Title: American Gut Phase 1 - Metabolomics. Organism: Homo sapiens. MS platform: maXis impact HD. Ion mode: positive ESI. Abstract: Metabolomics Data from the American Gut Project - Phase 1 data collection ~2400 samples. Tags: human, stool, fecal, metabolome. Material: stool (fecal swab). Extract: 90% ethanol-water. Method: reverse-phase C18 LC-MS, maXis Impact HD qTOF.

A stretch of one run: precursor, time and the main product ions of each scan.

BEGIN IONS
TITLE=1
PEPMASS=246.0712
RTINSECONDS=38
78.998 3
88.044 8
116.072 4
125.003 7
126.011 100
127.012 10
128.007 5
135.956 4
144.023 9
197.033 4
198.032 6
202.026 4
218.134 3
222.935 3
227.055 10
227.098 5
229.065 3
246.069 7
END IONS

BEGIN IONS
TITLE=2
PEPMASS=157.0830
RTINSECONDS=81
106.990 18
116.979 7
125.001 12
134.940 6
135.948 5
157.080 100
END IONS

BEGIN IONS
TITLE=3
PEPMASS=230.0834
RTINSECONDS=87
122.071 10
129.084 12
141.066 9
143.973 10
147.112 9
156.888 10
158.038 11
169.206 9
173.080 10
177.991 13
178.107 17
185.026 100
186.028 11
187.949 10
193.013 10
203.210 7
END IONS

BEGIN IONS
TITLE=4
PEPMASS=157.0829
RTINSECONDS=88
95.973 4
98.983 3
106.962 4
106.991 12
124.983 3
125.002 17
157.082 100
END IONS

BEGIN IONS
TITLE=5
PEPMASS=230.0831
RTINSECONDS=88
98.977 28
119.054 30
125.005 35
139.017 32
141.103 17
144.102 21
176.147 25
185.025 100
202.207 21
END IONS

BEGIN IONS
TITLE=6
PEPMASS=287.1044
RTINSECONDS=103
87.043 60
88.024 71
116.016 47
130.010 51
143.045 62
147.081 53
169.063 51
182.067 53
185.057 100
189.014 49
198.056 47
199.074 69
200.990 76
206.982 56
230.094 49
242.049 82
285.057 53
285.118 75
END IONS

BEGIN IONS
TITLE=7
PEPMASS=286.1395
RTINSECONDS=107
87.081 5
88.019 5
95.048 5
113.059 4
116.016 4
125.006 5
180.051 8
185.053 13
198.056 10
202.087 5
210.071 6
214.089 5
227.078 7
242.043 12
258.023 6
262.057 6
267.004 7
286.142 100
END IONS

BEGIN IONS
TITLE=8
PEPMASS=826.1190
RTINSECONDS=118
188.068 14
191.962 6
205.093 24
233.924 5
354.947 6
397.888 6
454.668 5
475.991 5
478.015 6
519.920 5
539.990 9
547.506 6
595.562 6
622.028 100
622.966 6
623.028 21
674.590 6
689.793 8
END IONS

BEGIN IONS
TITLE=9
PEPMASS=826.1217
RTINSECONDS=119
146.058 3
188.071 20
189.069 3
205.099 10
409.110 4
413.984 6
455.977 5
457.994 4
461.096 4
477.986 4
487.951 4
540.001 8
558.024 4
601.940 3
622.030 100
623.028 11
659.453 4
747.006 4
END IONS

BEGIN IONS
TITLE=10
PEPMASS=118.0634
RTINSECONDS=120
117.055 12
118.061 34
118.085 100
END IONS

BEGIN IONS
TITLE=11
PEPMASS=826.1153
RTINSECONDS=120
132.079 3
146.060 8
185.948 3
188.070 16
205.097 40
206.106 9
393.968 6
455.984 4
475.989 3
477.986 9
498.773 4
531.458 3
533.062 4
540.007 8
622.030 100
623.036 14
625.023 5
634.539 4
END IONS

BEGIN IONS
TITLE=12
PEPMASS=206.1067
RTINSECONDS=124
114.124 1
115.060 2
117.054 2
118.062 15
130.062 2
132.082 3
133.082 1
143.072 4
144.080 11
146.059 33
147.061 5
159.090 6
160.095 1
170.058 2
184.883 2
188.070 100
189.073 16
196.044 1
END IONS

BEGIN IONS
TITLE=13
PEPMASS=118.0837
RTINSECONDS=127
116.970 12
117.065 8
118.084 100
END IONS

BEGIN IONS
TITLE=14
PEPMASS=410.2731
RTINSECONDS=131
132.060 5
154.122 31
172.132 100
183.952 5
207.053 6
246.069 7
248.108 7
256.069 5
280.837 6
284.142 6
297.978 5
311.161 5
320.046 9
331.035 7
341.225 6
368.893 5
399.012 5
400.943 8
END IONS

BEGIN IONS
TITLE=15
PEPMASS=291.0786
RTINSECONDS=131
143.000 4
155.989 4
174.901 7
191.027 5
195.055 4
198.112 5
201.158 5
211.104 6
219.084 4
231.082 10
232.078 5
233.990 5
244.094 4
265.068 7
282.921 5
287.070 7
289.087 100
289.138 10
END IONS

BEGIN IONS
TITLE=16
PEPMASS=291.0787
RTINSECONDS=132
123.043 3
133.020 3
168.065 5
186.993 5
191.175 3
221.061 4
227.064 4
230.054 4
231.085 3
233.089 4
247.106 4
265.056 3
266.098 3
275.105 4
280.053 4
284.096 4
289.087 100
289.131 4
END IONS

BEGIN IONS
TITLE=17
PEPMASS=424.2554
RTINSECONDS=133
86.059 6
137.096 12
154.122 16
172.101 6
172.132 100
198.016 5
247.122 5
253.113 5
264.113 6
282.860 7
286.141 5
310.140 6
326.168 5
339.002 5
346.137 5
351.141 8
405.160 5
421.882 7
END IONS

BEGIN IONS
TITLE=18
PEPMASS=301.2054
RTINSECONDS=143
89.061 21
107.072 3
108.047 3
119.993 4
130.046 3
133.085 20
156.105 3
164.991 3
177.108 13
178.116 6
212.090 3
217.151 4
221.136 3
233.046 5
250.149 6
279.110 4
283.173 100
284.177 7
END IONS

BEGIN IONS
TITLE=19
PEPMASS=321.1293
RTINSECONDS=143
81.069 5
99.988 4
132.100 9
163.025 4
189.127 5
208.057 6
211.115 6
227.095 4
228.109 6
255.095 6
261.131 7
285.965 4
301.081 4
301.187 7
318.106 4
319.136 100
319.196 4
321.134 21
END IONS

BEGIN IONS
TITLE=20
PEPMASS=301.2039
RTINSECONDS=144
89.059 26
90.065 1
130.048 4
133.085 22
134.086 2
145.067 1
151.095 2
177.111 14
178.113 1
183.030 1
195.120 3
221.140 1
239.146 4
283.108 1
283.174 100
284.176 8
285.181 2
286.174 1
END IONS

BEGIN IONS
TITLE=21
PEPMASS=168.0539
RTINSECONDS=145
84.957 10
97.987 3
102.969 5
115.004 5
125.988 7
126.039 4
126.985 4
128.974 4
136.046 5
139.979 5
146.042 5
151.017 7
166.174 4
168.054 100
END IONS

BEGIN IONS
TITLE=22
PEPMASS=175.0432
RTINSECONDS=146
75.041 9
87.098 6
90.050 6
95.022 7
103.039 6
114.971 9
132.047 7
132.981 11
133.039 13
137.108 5
142.042 11
146.040 9
155.048 24
175.044 100
END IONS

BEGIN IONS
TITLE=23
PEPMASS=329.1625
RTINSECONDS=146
103.038 77
103.076 7
104.042 9
131.072 5
147.066 26
159.071 5
163.094 14
191.090 27
209.071 7
235.117 7
261.138 5
265.126 100
266.128 11
267.139 5
281.103 6
296.007 5
311.135 41
312.125 6
END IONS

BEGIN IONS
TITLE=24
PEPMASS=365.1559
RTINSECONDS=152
88.036 3
116.083 3
133.971 2
182.081 6
210.031 3
217.963 3
224.112 2
231.077 3
276.182 3
285.122 3
305.153 15
306.159 4
321.118 3
322.083 3
325.051 3
332.017 4
363.160 100
365.159 25
END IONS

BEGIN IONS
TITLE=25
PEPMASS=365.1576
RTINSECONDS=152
305.158 13
306.161 2
363.162 100
365.158 16
END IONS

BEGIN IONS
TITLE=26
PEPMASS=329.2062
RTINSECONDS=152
89.059 74
90.062 9
107.072 6
133.084 100
134.086 8
151.090 4
177.110 50
178.111 6
195.123 8
211.110 3
214.191 3
221.133 6
239.153 6
240.150 5
283.174 7
284.160 3
320.036 3
327.200 99
END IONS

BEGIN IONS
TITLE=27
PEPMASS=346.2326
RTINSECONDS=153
89.058 70
90.063 9
107.069 3
133.085 68
134.090 8
135.090 3
177.110 20
209.112 2
221.142 12
239.146 5
249.099 2
283.175 6
308.103 2
327.201 100
328.204 28
329.079 2
329.211 6
344.226 14
END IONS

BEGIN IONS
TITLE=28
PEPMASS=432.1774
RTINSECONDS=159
126.090 15
136.073 17
139.072 13
147.066 10
164.066 44
182.081 100
183.081 27
189.084 11
207.105 10
235.081 11
257.048 11
271.071 14
288.965 11
290.152 12
307.163 54
371.221 14
415.223 13
429.172 15
END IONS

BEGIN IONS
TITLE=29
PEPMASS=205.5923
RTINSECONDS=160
126.044 11
145.018 37
159.976 8
163.032 26
177.042 9
183.077 100
189.042 8
END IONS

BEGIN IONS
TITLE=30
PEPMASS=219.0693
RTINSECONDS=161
113.994 5
126.044 16
132.047 5
135.055 10
139.049 31
146.040 18
150.951 8
159.045 14
160.052 8
161.063 28
162.064 5
163.028 5
168.059 7
175.006 7
190.071 44
191.991 5
197.034 8
219.070 100
END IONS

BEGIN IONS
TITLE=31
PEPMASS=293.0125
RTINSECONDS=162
84.040 4
86.058 5
112.089 4
136.999 3
156.016 4
157.043 4
174.111 5
192.076 11
205.079 4
219.114 5
237.818 4
243.044 5
255.905 5
269.031 4
271.035 4
275.147 5
282.803 4
293.011 100
END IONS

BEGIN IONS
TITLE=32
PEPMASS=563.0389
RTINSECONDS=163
271.026 4
290.120 3
293.012 100
294.015 17
295.010 13
296.004 3
311.026 8
312.004 3
334.026 2
383.063 2
394.685 2
398.976 3
413.437 3
422.482 2
462.124 2
477.092 3
534.059 2
546.262 3
END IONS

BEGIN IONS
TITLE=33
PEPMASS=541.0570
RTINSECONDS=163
92.044 2
108.045 3
136.072 2
156.011 42
158.005 4
251.892 2
271.030 100
272.032 23
273.030 9
273.111 2
274.084 2
283.978 2
378.139 2
412.066 3
437.055 2
520.239 2
523.295 2
538.191 2
END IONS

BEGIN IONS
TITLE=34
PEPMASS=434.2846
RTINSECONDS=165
87.043 2
89.059 35
90.062 2
133.085 43
134.090 3
177.112 20
178.116 2
221.139 6
265.162 4
283.170 2
309.192 1
327.203 2
371.228 3
415.253 100
416.258 19
417.261 7
432.279 29
434.287 2
END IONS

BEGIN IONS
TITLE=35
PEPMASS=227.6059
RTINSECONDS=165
92.049 19
126.091 19
141.064 24
145.016 54
145.931 18
159.004 29
161.060 78
162.070 27
166.084 20
183.081 53
189.043 57
205.089 100
206.093 20
207.056 41
209.050 20
211.034 28
225.069 33
226.036 18
END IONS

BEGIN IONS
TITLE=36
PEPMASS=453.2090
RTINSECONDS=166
319.932 1
381.011 1
393.208 12
394.212 3
423.343 1
451.125 1
451.214 100
453.210 22
END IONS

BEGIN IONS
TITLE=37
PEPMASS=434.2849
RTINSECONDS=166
89.058 26
131.070 3
133.084 40
134.088 4
177.112 21
178.114 2
221.135 4
222.137 1
265.163 4
283.171 2
309.190 1
327.198 3
371.226 3
415.252 100
416.256 19
417.261 9
432.280 32
434.283 1
END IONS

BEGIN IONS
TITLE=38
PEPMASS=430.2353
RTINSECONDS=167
89.059 36
103.039 13
133.085 37
134.089 5
147.065 9
177.111 22
178.132 2
191.087 4
221.136 8
235.119 7
279.146 2
283.172 2
309.189 4
327.201 4
411.216 2
415.253 100
416.255 15
430.241 3
END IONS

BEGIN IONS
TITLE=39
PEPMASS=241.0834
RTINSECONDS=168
103.036 11
130.046 11
139.046 12
155.045 12
159.047 13
161.064 28
168.053 42
181.067 16
183.075 19
189.039 17
189.058 11
190.062 12
203.076 31
207.051 20
208.069 10
212.078 41
218.079 13
241.084 100
END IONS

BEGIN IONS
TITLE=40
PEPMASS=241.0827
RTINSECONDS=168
103.039 9
120.027 7
139.052 24
146.042 17
155.051 10
159.043 13
161.066 9
169.001 7
181.060 14
187.992 6
190.065 11
203.075 20
207.051 9
212.082 26
217.963 6
223.041 6
225.006 6
241.085 100
END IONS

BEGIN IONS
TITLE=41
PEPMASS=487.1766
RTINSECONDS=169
177.025 4
180.106 4
219.113 5
221.203 5
224.104 5
278.106 5
286.175 4
306.790 6
317.179 4
344.019 4
395.215 4
397.219 5
412.951 5
423.227 4
428.966 4
429.168 21
484.196 6
487.177 100
END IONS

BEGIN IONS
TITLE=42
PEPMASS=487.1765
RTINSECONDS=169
147.963 7
168.061 6
175.076 6
179.998 7
182.117 13
226.073 7
228.003 6
246.176 7
257.064 7
295.159 9
334.031 7
423.229 53
429.127 8
429.165 19
430.174 18
467.217 10
485.226 12
487.179 100
END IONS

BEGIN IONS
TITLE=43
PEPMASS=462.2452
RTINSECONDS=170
89.058 5
103.038 100
103.074 7
133.084 13
147.064 18
147.098 8
163.095 7
191.090 23
235.117 29
251.147 6
279.142 7
349.182 17
397.206 29
407.189 83
408.188 5
443.212 59
444.215 9
460.239 49
END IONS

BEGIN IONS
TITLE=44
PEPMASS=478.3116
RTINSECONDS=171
87.043 2
89.059 39
131.069 2
133.085 47
134.089 3
177.111 19
178.114 2
221.137 9
265.164 5
309.192 2
353.215 2
371.225 2
415.255 3
459.280 100
460.283 22
461.283 7
476.306 52
478.312 3
END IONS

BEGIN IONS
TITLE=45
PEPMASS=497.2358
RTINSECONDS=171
126.094 4
130.090 5
167.090 4
174.089 4
178.971 3
212.059 4
223.002 3
290.034 4
293.188 3
328.812 5
379.080 3
379.328 5
393.208 4
407.210 4
491.194 4
495.020 3
495.238 22
497.236 100
END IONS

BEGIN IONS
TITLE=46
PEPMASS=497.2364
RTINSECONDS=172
393.215 1
437.236 12
438.240 2
439.238 1
495.163 2
495.241 100
497.241 12
END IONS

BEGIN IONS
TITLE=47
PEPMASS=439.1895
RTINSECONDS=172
132.005 8
168.067 10
180.043 8
194.067 15
206.115 17
213.113 8
250.088 15
270.111 9
280.117 8
305.162 8
314.104 100
315.110 41
316.105 11
361.272 11
372.996 10
388.235 9
437.235 31
439.193 33
END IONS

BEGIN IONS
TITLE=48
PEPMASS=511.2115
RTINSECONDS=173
168.067 1
181.041 1
273.124 1
381.698 1
389.191 1
393.211 5
394.210 2
395.133 1
395.217 1
407.192 1
411.295 1
415.144 1
445.966 1
451.213 23
452.212 2
453.229 2
484.587 1
509.220 100
END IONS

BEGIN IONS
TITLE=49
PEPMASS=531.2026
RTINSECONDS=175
131.093 3
205.062 4
206.207 4
229.123 3
239.072 4
258.965 3
290.061 3
318.108 3
345.651 4
378.063 4
386.154 3
399.083 4
411.156 6
473.200 41
473.318 4
474.194 7
487.219 4
531.200 100
END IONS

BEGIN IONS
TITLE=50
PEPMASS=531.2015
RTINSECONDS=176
87.040 13
135.114 7
199.132 8
238.107 10
239.146 6
253.105 6
273.129 5
297.041 6
408.148 6
412.109 11
429.656 6
453.195 8
454.986 6
458.277 9
473.193 34
526.298 6
528.297 19
531.204 100
END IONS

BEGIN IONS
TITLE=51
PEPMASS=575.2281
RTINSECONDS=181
138.088 7
156.099 6
202.077 9
261.043 5
283.074 5
295.107 5
301.039 5
313.073 5
416.241 6
517.226 29
525.404 7
531.676 6
532.169 6
540.186 5
558.192 14
572.261 10
572.336 13
575.224 100
END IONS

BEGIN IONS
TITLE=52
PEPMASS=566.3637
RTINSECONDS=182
87.043 2
89.059 28
90.061 2
133.085 26
134.087 2
177.110 11
178.115 2
221.137 5
265.162 1
309.193 1
353.219 1
459.287 1
503.304 1
547.332 62
548.335 17
549.340 4
564.359 100
566.362 6
END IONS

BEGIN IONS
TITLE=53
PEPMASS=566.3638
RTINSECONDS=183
87.045 3
89.059 29
90.063 2
133.085 32
177.111 12
178.118 2
221.138 5
265.165 3
309.191 2
327.196 3
353.212 2
397.243 2
459.280 2
547.333 65
548.337 15
549.342 3
564.358 100
566.363 5
END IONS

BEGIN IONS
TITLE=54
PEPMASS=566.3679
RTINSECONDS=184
87.047 5
89.059 25
133.085 24
134.088 5
177.112 12
178.114 3
182.084 2
221.140 3
265.165 3
309.193 2
353.224 1
397.238 2
503.307 2
547.280 1
547.334 59
548.336 14
549.331 5
564.359 100
END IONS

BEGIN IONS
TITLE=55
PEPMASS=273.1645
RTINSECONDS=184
109.048 4
152.960 7
158.004 5
171.057 6
178.089 4
180.089 7
191.076 7
193.161 6
213.104 5
215.121 5
229.059 7
238.948 12
251.012 5
254.247 5
271.173 4
273.165 100
END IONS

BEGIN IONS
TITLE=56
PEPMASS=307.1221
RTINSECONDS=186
82.069 8
126.043 8
146.041 11
147.047 18
164.061 9
168.055 8
181.060 14
206.081 9
207.051 11
247.095 10
256.106 9
258.927 9
269.116 8
271.106 12
277.099 9
288.885 8
305.156 12
307.123 100
END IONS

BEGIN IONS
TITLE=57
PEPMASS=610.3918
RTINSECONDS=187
87.043 1
89.059 24
133.085 25
134.090 2
175.097 2
177.110 10
178.113 2
221.137 3
265.157 2
309.184 1
353.223 1
547.329 1
591.359 44
592.364 11
593.364 2
608.385 100
610.394 6
END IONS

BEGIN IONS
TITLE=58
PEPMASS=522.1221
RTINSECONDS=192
79.020 11
134.086 9
135.056 12
163.048 16
168.096 9
180.094 8
191.079 100
192.085 21
263.080 11
271.043 19
323.135 9
334.173 8
442.161 90
443.166 35
444.113 9
444.162 22
453.726 9
522.117 60
END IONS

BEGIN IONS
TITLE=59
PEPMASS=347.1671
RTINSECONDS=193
80.947 9
103.038 10
124.082 10
126.051 7
133.083 8
183.053 8
209.118 9
219.103 8
243.059 10
262.132 10
264.076 8
265.152 7
295.097 12
300.094 8
311.085 8
318.201 7
345.154 12
347.163 100
END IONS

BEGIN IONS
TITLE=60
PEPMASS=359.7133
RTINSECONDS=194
89.059 72
133.087 44
144.076 100
166.089 64
175.095 15
177.111 35
187.102 14
188.104 51
189.043 21
221.140 15
254.146 26
261.104 16
283.170 18
321.141 13
338.690 16
351.201 68
351.700 25
352.199 17
END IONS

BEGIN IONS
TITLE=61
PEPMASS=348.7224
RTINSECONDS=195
89.060 93
102.067 29
133.084 100
144.074 24
146.093 15
154.060 8
155.100 19
163.093 9
164.102 10
174.037 11
177.112 56
181.060 12
199.127 21
200.145 8
221.136 17
243.149 8
305.230 8
347.203 10
END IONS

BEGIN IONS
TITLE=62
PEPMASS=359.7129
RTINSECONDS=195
89.057 83
90.060 24
103.037 71
133.084 93
144.076 45
166.087 93
177.112 59
188.104 80
202.987 21
207.123 30
210.116 74
233.065 31
251.078 23
329.194 23
337.168 49
340.704 30
351.199 100
351.700 49
END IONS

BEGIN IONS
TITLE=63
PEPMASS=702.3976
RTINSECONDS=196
89.060 3
134.089 2
157.043 3
180.105 4
351.115 3
365.106 3
409.195 5
512.609 2
535.639 3
557.264 2
565.055 3
581.844 2
589.303 3
611.168 3
614.252 2
699.442 3
700.828 3
702.397 100
END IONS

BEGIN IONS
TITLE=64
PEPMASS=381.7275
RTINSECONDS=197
89.059 100
133.085 90
144.076 76
155.099 15
166.090 69
177.110 38
188.100 72
210.116 49
232.129 27
254.128 13
265.167 12
298.163 12
351.203 17
362.221 13
373.212 52
373.716 23
374.223 14
374.727 15
END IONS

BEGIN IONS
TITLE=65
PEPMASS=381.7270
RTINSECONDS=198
89.059 100
133.084 43
144.077 30
166.087 40
177.111 34
178.109 8
188.101 51
189.100 10
210.115 32
221.137 18
232.133 17
254.146 17
329.188 9
351.196 8
362.216 18
362.725 10
373.215 56
373.717 8
END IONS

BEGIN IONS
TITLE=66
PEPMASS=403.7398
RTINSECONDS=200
89.058 100
124.075 7
133.084 51
166.089 31
177.111 42
178.116 8
188.103 41
199.124 7
210.116 23
221.136 10
232.129 18
251.078 8
254.139 9
265.166 10
276.155 14
339.995 7
395.225 46
395.723 16
END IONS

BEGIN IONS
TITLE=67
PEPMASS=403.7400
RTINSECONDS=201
89.059 100
133.085 83
134.087 10
144.076 32
166.090 63
177.110 58
188.103 32
199.127 11
210.117 35
221.142 16
232.130 19
254.142 29
381.197 10
384.238 15
384.732 23
395.229 79
395.732 15
396.233 14
END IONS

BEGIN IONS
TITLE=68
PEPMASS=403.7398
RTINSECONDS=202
89.059 100
103.078 16
133.085 95
144.076 60
166.090 70
177.112 46
188.103 90
210.117 51
221.137 17
232.132 27
243.149 14
254.142 31
276.158 12
384.235 26
384.733 12
392.754 12
395.224 54
395.727 22
END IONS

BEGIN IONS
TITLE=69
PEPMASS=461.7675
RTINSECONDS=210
89.059 100
103.039 9
124.079 8
131.070 8
133.085 67
134.089 7
144.077 26
155.098 9
166.090 44
177.110 34
178.117 6
188.103 22
199.122 10
210.116 23
221.139 17
232.125 6
327.200 6
450.781 6
END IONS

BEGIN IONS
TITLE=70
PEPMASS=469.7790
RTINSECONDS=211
89.059 81
103.039 16
133.084 100
144.077 15
155.100 12
166.089 32
173.078 15
177.112 41
188.102 29
195.095 12
221.138 12
232.129 32
254.143 24
276.157 19
450.279 13
458.788 15
461.268 65
461.773 20
END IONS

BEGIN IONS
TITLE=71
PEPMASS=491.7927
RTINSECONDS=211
89.059 100
133.084 93
144.076 25
166.089 49
177.111 45
188.101 26
210.117 37
221.138 30
232.131 43
243.152 10
254.141 23
265.164 15
276.154 15
472.292 15
480.801 22
483.279 66
483.779 38
491.791 28
END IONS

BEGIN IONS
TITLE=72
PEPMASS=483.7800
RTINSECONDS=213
89.059 100
103.039 8
133.085 69
134.089 6
144.076 12
155.098 15
166.090 33
177.110 42
188.103 25
199.126 8
210.119 11
221.138 33
232.131 20
243.151 10
254.143 9
265.159 7
472.289 7
481.269 6
END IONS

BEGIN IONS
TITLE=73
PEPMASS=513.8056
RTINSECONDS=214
89.059 92
133.085 100
144.075 15
166.090 17
177.111 40
188.103 34
210.115 32
221.140 20
232.128 30
254.143 13
265.163 13
276.158 15
494.301 14
502.812 34
503.315 17
505.293 75
505.797 29
513.799 46
END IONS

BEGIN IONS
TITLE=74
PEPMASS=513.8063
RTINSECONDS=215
89.058 100
117.090 10
133.084 91
144.077 21
166.090 27
177.111 46
188.101 29
199.125 11
210.117 22
221.136 16
232.129 28
254.142 15
265.161 17
276.157 12
502.818 18
503.315 11
505.290 60
505.796 44
END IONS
